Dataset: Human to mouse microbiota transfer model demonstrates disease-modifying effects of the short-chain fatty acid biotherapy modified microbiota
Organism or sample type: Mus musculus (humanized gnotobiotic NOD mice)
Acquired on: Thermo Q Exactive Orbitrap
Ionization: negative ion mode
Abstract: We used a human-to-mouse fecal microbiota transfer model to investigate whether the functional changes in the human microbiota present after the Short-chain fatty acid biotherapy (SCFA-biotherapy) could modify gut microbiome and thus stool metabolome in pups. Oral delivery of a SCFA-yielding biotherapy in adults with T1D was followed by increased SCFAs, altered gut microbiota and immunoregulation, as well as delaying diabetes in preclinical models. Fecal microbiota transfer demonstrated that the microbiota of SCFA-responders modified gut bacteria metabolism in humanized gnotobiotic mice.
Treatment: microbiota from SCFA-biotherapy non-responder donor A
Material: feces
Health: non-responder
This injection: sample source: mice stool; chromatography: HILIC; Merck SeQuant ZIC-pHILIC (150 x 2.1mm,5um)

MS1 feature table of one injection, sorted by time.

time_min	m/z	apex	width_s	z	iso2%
5.28	253.0716	2.4e6	70	-	-
5.28	129.0557	1.9e6	15	-	-
5.28	325.0931	1.6e6	63	-	-
5.28	270.0973	1.2e6	55	-	-
5.28	341.0874	1.1e6	61	-	-
5.28	225.0769	9.3e5	75	-	-
5.28	283.0819	8.8e5	50	-	-
5.28	252.0874	8.7e5	73	-	-
5.28	361.0922	8.4e5	24	-	-
5.28	335.0774	7.7e5	26	-	-
5.28	362.1242	6.2e5	21	-	-
5.28	215.0926	6.0e5	20	-	-
5.28	353.0873	5.9e5	68	-	-
5.28	301.0566	4.9e5	56	-	-
5.28	354.1193	4.7e5	25	-	-
5.29	257.0668	2.0e6	17	-	-
5.29	309.0974	9.5e5	23	-	-
5.29	365.1358	8.8e5	38	-	-
5.29	235.0615	8.3e5	71	-	-
5.29	366.1189	5.7e5	39	-	-
5.29	279.0514	5.2e5	20	-	-
5.29	262.0724	4.9e5	71	-	-
5.29	230.1032	4.4e5	64	-	-
5.29	225.0405	4.2e5	61	-	-
5.29	313.1278	4.1e5	10	-	-
5.29	383.0977	3.9e5	23	-	-
5.29	358.1974	3.9e5	21	-	-
5.29	343.1763	3.5e5	25	-	-
5.29	315.0715	3.5e5	24	-	-
5.29	181.0690	3.2e5	19	-	-
5.31	399.1923	2.2e6	21	1	-
5.31	303.0900	2.1e6	19	-	-
5.31	229.1444	2.0e6	29	-	-
5.31	183.0492	7.8e5	12	-	-
5.31	222.0769	6.8e5	19	-	-
5.31	305.0673	6.8e5	31	-	-
5.31	300.1088	4.2e5	47	-	-
5.31	314.0675	4.2e5	23	-	-
5.31	249.0420	4.1e5	15	-	-
5.31	374.1240	4.1e5	23	-	-
5.31	475.3712	4.0e5	13	-	-
5.31	287.1275	2.7e5	7	-	-
5.32	294.0979	1.5e6	67	-	-
5.32	337.1408	4.4e5	6	-	-
5.32	300.0590	4.1e5	50	-	-
5.32	274.1296	3.9e5	30	-	-
5.32	169.0981	3.6e5	44	-	-
5.32	472.2446	3.1e5	5	-	-
5.32	182.0375	2.9e5	5	-	-
5.34	184.0979	6.3e5	12	-	-
5.34	285.0977	5.9e5	80	-	-
5.34	183.0661	4.4e5	58	-	-
5.34	319.1302	4.2e5	5	-	-
5.34	326.1242	4.0e5	59	-	-
5.34	159.1026	3.4e5	27	-	-
5.34	264.1236	2.8e5	7	-	-
5.34	331.1522	2.6e5	8	-	-
5.35	281.1151	7.6e5	29	-	-
5.35	297.0616	6.2e5	57	-	-
5.35	138.0559	5.7e5	14	-	-
5.35	364.1403	5.3e5	33	-	-
5.35	312.1081	5.3e5	54	-	-
5.35	149.0606	4.6e5	24	-	-
5.35	235.1087	3.9e5	11	-	-
5.35	178.0510	3.1e5	7	-	-
5.35	329.0865	3.0e5	21	-	-
5.37	267.0511	1.5e6	62	-	-
5.37	209.0819	1.3e6	28	-	-
5.37	195.0298	1.1e6	15	-	-
5.37	256.0821	6.5e5	59	-	-
5.37	302.1722	5.8e5	28	-	-
5.37	130.0871	3.5e5	18	-	-
5.37	410.1456	3.1e5	54	-	-
5.37	365.2333	2.8e5	5	-	-
5.39	367.1028	1.2e6	35	-	-
5.39	212.0927	7.7e5	45	-	-
5.39	193.0506	5.8e5	60	-	-
5.39	273.1346	5.2e5	28	-	-
5.39	369.1187	4.6e5	23	-	-
5.39	385.1137	4.5e5	25	-	-
5.39	405.1583	4.0e5	18	-	-
5.39	413.1083	3.1e5	61	-	-
5.39	90.9712	2.6e5	8	-	-
5.39	101.0242	2.4e5	9	-	-
5.40	295.0821	2.5e6	51	-	-
5.40	378.1188	1.5e6	74	1	-
5.40	293.1508	9.9e5	31	-	-
5.40	324.1078	7.2e5	60	-	-
5.40	265.0718	6.1e5	44	-	-
5.40	552.2683	4.9e5	9	-	-
5.40	180.0666	4.6e5	42	-	-
5.40	380.1001	4.5e5	46	-	-
5.40	359.1247	3.9e5	27	-	-
5.40	301.0926	3.8e5	56	-	-
5.40	292.1188	3.7e5	26	-	-
5.40	549.2371	3.5e5	7	-	-
5.40	372.2154	3.5e5	11	-	-
5.40	185.0818	3.0e5	10	-	-
5.40	345.1353	2.8e5	8	-	-
5.40	206.0821	2.7e5	18	-	-
5.40	213.0873	2.5e5	11	-	-
5.42	297.0976	9.9e5	35	-	-
5.42	242.0665	2.7e5	4	-	-
5.43	285.0615	9.0e5	70	-	-
5.43	363.1451	4.0e5	9	-	-
5.43	379.1507	2.8e5	16	-	-
5.43	257.1141	2.5e5	20	-	-
5.45	131.0713	2.1e6	44	-	-
5.45	250.0719	1.5e6	60	-	-
5.46	186.0770	1.4e6	56	-	-
5.46	239.1033	2.6e5	9	-	-
5.48	289.1914	3.1e5	26	-	-
5.48	310.1285	2.7e5	8	-	-
5.48	225.1607	2.5e5	8	-	-
5.49	405.0494	9.2e5	57	-	-
5.49	123.9020	9.1e5	59	-	-
5.49	279.0993	4.3e5	37	-	-
5.49	296.0858	3.8e5	21	-	-
5.49	304.5712	3.3e5	29	-	-
5.49	265.1447	2.8e5	10	-	-
5.49	502.3249	2.6e5	9	-	-
5.51	228.1325	9.1e5	49	-	-
5.51	114.0685	7.1e5	32	-	-
5.51	125.8997	5.7e5	57	-	-
5.51	243.0513	5.4e5	57	-	-
5.52	237.0405	1.6e6	89	-	-
5.52	192.0667	5.9e5	45	-	-
5.52	392.1794	3.4e5	9	-	-
5.52	298.0928	3.0e5	5	-	-
5.52	308.0771	3.0e5	6	-	-
5.54	167.0714	3.4e5	13	-	-
5.54	323.1254	3.1e5	8	-	-
5.54	202.0179	3.1e5	51	-	-
5.54	503.3367	2.7e5	12	-	-
5.55	187.0975	3.7e5	20	-	-
5.55	321.1456	3.2e5	18	-	-
5.55	113.0608	2.7e5	25	-	-
5.55	272.1135	2.5e5	11	-	-
5.55	459.2213	2.5e5	15	-	-
5.55	451.1225	2.4e5	10	-	-
5.57	309.0614	2.6e5	34	-	-
5.58	298.0694	4.5e5	11	-	-
5.58	269.1149	3.1e5	8	-	-
5.58	143.0713	2.9e5	11	-	-
5.58	357.1186	2.5e5	8	-	-
5.58	265.0359	2.5e5	12	-	-
5.60	244.0827	7.7e5	46	-	-
5.60	328.1530	2.8e5	18	-	-
5.60	172.0980	2.5e5	5	-	-
5.61	288.1556	3.7e5	41	-	-
5.61	332.1136	2.6e5	30	-	-
5.61	262.1085	2.4e5	7	-	-
5.61	409.1617	2.4e5	5	-	-
5.63	247.1190	8.8e5	45	-	-
5.63	255.0875	7.3e5	78	-	-
5.63	313.0923	7.2e5	80	-	-
5.63	260.1139	4.7e5	47	-	-
5.63	215.1289	4.7e5	40	-	-
5.63	363.1084	2.8e5	5	-	-
5.63	90.9713	2.7e5	28	-	-
5.63	433.1131	2.6e5	4	-	-
5.63	344.1343	2.6e5	8	-	-
5.64	210.0771	1.4e6	65	-	-
5.64	256.1183	1.2e6	57	-	-
5.64	190.0544	1.1e6	53	-	-
5.64	243.0881	6.9e5	75	-	-
5.64	334.1292	2.6e5	22	-	-
5.66	221.0824	2.8e5	5	-	-
5.66	249.0420	2.6e5	15	-	-
5.66	218.0465	2.5e5	15	-	-
5.67	333.1913	3.0e5	32	-	-
5.67	321.0611	2.9e5	17	-	-
5.67	342.1167	2.5e5	13	-	-
5.69	298.0693	2.7e5	18	-	-
5.69	450.1406	2.4e5	8	-	-
5.72	286.0931	4.7e5	55	-	-
5.72	323.1406	2.7e5	24	-	-
5.73	121.0582	4.3e5	28	-	-
5.73	223.1086	3.7e5	61	-	-
5.73	282.1374	2.8e5	9	-	-
5.73	258.1451	2.4e5	56	-	-
5.75	166.0544	1.0e6	129	-	-
5.75	597.1444	3.6e5	39	-	-
5.75	185.0646	2.7e5	32	-	-
5.76	96.9696	3.4e5	69	-	-
5.76	308.0770	3.0e5	31	-	-
5.76	222.0882	2.7e5	51	-	-
5.79	298.0929	4.1e5	29	-	-
5.79	302.1481	2.6e5	25	-	-
5.79	167.0713	2.5e5	47	-	-
5.79	329.0861	2.5e5	39	-	-
5.81	201.1244	1.3e6	54	-	-
5.81	238.0720	9.2e5	68	-	-
5.81	266.0667	6.0e5	67	-	-
5.81	307.0707	4.5e5	32	-	-
5.81	396.1017	3.5e5	59	-	-
5.81	320.1343	3.1e5	19	-	-
5.81	363.1087	2.6e5	20	-	-
5.81	320.0778	2.6e5	9	-	-
5.81	89.0243	2.5e5	49	-	-
